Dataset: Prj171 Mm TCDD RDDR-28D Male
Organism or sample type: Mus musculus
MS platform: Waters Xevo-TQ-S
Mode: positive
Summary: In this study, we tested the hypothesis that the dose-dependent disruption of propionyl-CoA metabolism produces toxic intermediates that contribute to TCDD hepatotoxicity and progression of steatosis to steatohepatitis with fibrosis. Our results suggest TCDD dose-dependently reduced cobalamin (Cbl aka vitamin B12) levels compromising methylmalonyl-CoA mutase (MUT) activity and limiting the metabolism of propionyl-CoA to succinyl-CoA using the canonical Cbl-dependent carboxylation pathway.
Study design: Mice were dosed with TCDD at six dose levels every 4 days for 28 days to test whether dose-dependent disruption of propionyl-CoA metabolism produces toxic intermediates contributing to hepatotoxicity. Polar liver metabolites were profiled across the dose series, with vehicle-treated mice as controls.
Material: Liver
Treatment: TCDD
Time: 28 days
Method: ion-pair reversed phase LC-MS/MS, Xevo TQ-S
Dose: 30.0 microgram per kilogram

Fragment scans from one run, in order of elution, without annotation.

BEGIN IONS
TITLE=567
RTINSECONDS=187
150.100 62
194.000 100
208.000 4
END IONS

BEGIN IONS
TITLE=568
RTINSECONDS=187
150.100 38
194.000 100
END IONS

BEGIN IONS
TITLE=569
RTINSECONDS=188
150.100 23
194.000 100
END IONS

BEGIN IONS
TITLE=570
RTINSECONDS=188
150.100 61
194.000 100
208.000 5
END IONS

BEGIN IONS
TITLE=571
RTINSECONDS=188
150.100 57
194.000 100
208.000 9
END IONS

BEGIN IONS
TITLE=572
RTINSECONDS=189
150.100 59
194.000 100
208.000 5
END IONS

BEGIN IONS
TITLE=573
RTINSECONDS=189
150.100 33
156.100 11
194.000 100
END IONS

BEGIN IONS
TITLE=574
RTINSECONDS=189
150.100 38
156.100 11
194.000 100
208.000 4
END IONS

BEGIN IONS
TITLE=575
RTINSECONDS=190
150.100 71
194.000 100
END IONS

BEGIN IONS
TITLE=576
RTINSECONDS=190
150.100 42
156.100 12
194.000 100
END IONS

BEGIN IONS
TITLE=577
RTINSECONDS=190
150.100 38
156.100 6
194.000 100
END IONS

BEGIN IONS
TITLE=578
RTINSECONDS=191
150.100 24
194.000 100
END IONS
